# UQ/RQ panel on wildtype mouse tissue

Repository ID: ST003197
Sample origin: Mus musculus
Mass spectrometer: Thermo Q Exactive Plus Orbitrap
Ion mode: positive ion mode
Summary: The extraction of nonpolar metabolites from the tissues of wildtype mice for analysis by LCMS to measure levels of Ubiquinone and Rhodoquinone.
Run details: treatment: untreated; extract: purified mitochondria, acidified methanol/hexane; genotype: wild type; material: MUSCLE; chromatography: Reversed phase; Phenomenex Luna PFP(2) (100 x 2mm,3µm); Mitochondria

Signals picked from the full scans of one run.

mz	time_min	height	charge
684.556	4.53	5.8e5	1
639.496	4.53	3.2e5	-
691.514	4.53	3.2e5	-
744.567	4.53	2.7e5	1
617.515	4.53	2.3e5	1
806.651	4.53	2.3e5	-
856.654	4.53	2.2e5	1
918.647	4.53	2.0e5	-
603.535	4.53	1.8e5	-
816.626	4.53	1.7e5	1
824.661	4.53	1.6e5	1
992.727	4.53	1.5e5	1
788.624	4.53	1.4e5	-
814.650	4.53	1.3e5	1
890.622	4.53	1.3e5	-
766.654	4.53	1.2e5	-
757.620	4.53	1.1e5	-
895.730	4.53	1.1e5	1
910.747	4.53	1.1e5	1
615.585	4.53	1.0e5	-
750.656	4.53	1.0e5	-
712.583	4.53	9.8e4	1
601.529	4.53	9.7e4	1
869.704	4.53	9.3e4	-
848.630	4.53	9.3e4	-
971.775	4.53	9.3e4	1
742.455	4.53	8.9e4	-
749.513	4.53	8.4e4	1
690.513	4.53	8.4e4	-
915.718	4.53	8.0e4	-
959.787	4.53	7.8e4	-
607.393	4.54	5.0e6	1
624.419	4.54	1.9e6	1
652.451	4.54	1.6e6	1
643.483	4.54	9.9e5	1
680.480	4.54	9.8e5	1
660.545	4.54	7.3e5	1
700.574	4.54	5.1e5	1
936.754	4.54	3.5e5	-
714.589	4.54	3.4e5	1
810.691	4.54	3.1e5	1
629.375	4.54	2.8e5	1
962.776	4.54	2.7e5	1
758.584	4.54	2.4e5	1
694.458	4.54	2.2e5	-
705.525	4.54	2.0e5	-
858.670	4.54	1.7e5	1
741.473	4.54	1.7e5	-
672.537	4.54	1.5e5	-
920.662	4.54	1.5e5	-
808.693	4.54	1.4e5	-
645.501	4.54	1.3e5	-
706.500	4.54	1.3e5	-
812.509	4.54	1.2e5	-
728.602	4.54	1.2e5	-
941.705	4.54	1.0e5	1
662.564	4.54	9.8e4	-
826.678	4.54	9.8e4	1
898.771	4.54	9.6e4	-
752.659	4.54	9.6e4	1
799.644	4.54	9.3e4	-
870.710	4.54	9.1e4	-
914.730	4.54	9.1e4	-
782.668	4.54	8.8e4	-
974.748	4.54	8.6e4	-
737.533	4.54	7.7e4	-
852.717	4.54	7.7e4	-
631.495	4.55	9.3e5	1
802.597	4.55	6.2e5	1
807.546	4.55	3.0e5	-
605.376	4.55	3.0e5	1
786.594	4.55	1.8e5	1
772.601	4.55	1.6e5	1
752.535	4.55	1.6e5	-
719.538	4.55	1.2e5	-
770.607	4.55	1.2e5	1
813.648	4.55	1.1e5	-
610.622	4.55	1.1e5	1
774.584	4.55	9.2e4	-
828.658	4.55	7.9e4	-
641.472	4.56	6.0e5	-
934.681	4.56	2.3e5	1
952.775	4.56	9.1e4	1
871.713	4.56	8.2e4	-
679.449	4.57	7.6e5	-
696.475	4.57	7.2e5	1
623.388	4.57	4.1e5	-
701.426	4.57	1.9e5	-
638.436	4.57	1.2e5	1
724.511	4.58	5.6e5	-
621.408	4.58	2.8e5	1
661.437	4.58	2.2e5	1
628.490	4.58	9.6e4	-
706.622	4.58	9.2e4	1
764.674	4.59	1.2e5	1
734.519	4.59	9.7e4	1
647.460	4.60	5.0e6	1
692.518	4.60	7.6e5	1
720.538	4.60	2.7e5	-
961.804	4.60	2.2e5	1
669.441	4.60	2.2e5	-
939.831	4.60	2.0e5	1
960.777	4.60	1.5e5	-
604.547	4.60	1.4e5	1
908.754	4.60	8.2e4	-
822.715	4.61	9.5e4	1
611.458	4.61	9.4e4	-
810.694	4.63	1.3e5	-
916.747	4.64	1.8e5	1
850.674	4.64	1.8e5	1
642.507	4.64	8.8e4	1
924.270	4.65	1.0e5	1
861.626	4.65	8.3e4	1
752.526	4.66	2.9e5	-
618.569	4.66	1.8e5	-
906.712	4.66	1.2e5	-
778.685	4.66	1.2e5	-
689.504	4.66	7.9e4	-
623.386	4.67	8.5e5	1
625.476	4.67	2.4e5	1
676.610	4.67	9.2e4	1
810.681	4.68	2.3e5	1
828.696	4.68	2.1e5	1
798.367	4.68	1.8e5	-
797.379	4.68	1.8e5	-
975.770	4.69	2.6e5	1
806.405	4.69	2.1e5	-
680.724	4.69	1.8e5	-
774.560	4.69	1.2e5	-
663.454	4.70	1.7e8	1
680.479	4.70	4.2e7	1
708.510	4.70	1.5e7	1
685.434	4.70	9.5e6	1
736.542	4.70	8.0e6	1
607.391	4.70	6.4e6	1
726.461	4.70	1.9e6	1
750.521	4.70	1.5e6	1
663.220	4.70	1.2e6	1
663.688	4.70	1.1e6	1
792.602	4.70	8.4e5	1
762.556	4.70	7.1e5	1
731.490	4.70	5.9e5	-
732.940	4.70	5.1e5	2
663.154	4.70	4.2e5	1
836.569	4.70	4.1e5	1
663.757	4.70	3.6e5	1
807.404	4.70	3.4e5	1
722.517	4.70	3.3e5	1
704.403	4.70	3.3e5	-
680.235	4.70	2.4e5	1
663.821	4.70	2.0e5	3
663.088	4.70	1.9e5	1
892.694	4.70	1.6e5	1
721.506	4.70	1.4e5	-
691.911	4.70	1.4e5	-
752.950	4.70	1.4e5	1
681.725	4.70	1.4e5	-
681.288	4.70	1.2e5	-
663.955	4.70	1.1e5	-
691.419	4.70	1.1e5	-
708.766	4.70	8.9e4	-
664.822	4.70	8.7e4	-
785.506	4.70	8.7e4	-
649.431	4.70	8.0e4	-
701.408	4.71	7.0e6	1
706.498	4.71	1.2e5	1
664.022	4.71	1.1e5	-
766.378	4.71	1.1e5	1
662.953	4.71	9.6e4	-
812.699	4.72	2.9e5	1
796.375	4.72	1.6e5	-
799.370	4.72	9.9e4	1
775.558	4.72	9.6e4	-
734.650	4.73	9.5e4	-
732.492	4.74	2.9e5	-
863.620	4.74	1.1e5	1
632.577	4.75	2.5e5	1
833.592	4.75	1.8e5	-
858.669	4.75	1.5e5	1
884.688	4.75	8.4e4	1
612.616	4.75	7.8e4	-
613.473	4.76	1.2e5	1
849.600	4.76	1.0e5	-
835.700	4.76	9.8e4	-
696.475	4.76	8.5e4	-
679.449	4.77	8.7e5	-
724.506	4.77	2.4e5	1
690.627	4.77	2.1e5	1
844.650	4.77	1.6e5	1
761.584	4.77	1.5e5	-
756.638	4.77	1.2e5	-
784.668	4.77	1.1e5	-
934.741	4.77	8.1e4	1
625.477	4.78	2.1e5	1
730.584	4.78	8.2e4	-
936.781	4.79	1.7e5	1
748.674	4.79	1.5e5	-
941.740	4.79	1.4e5	1
910.772	4.79	1.1e5	-
915.723	4.79	8.6e4	-
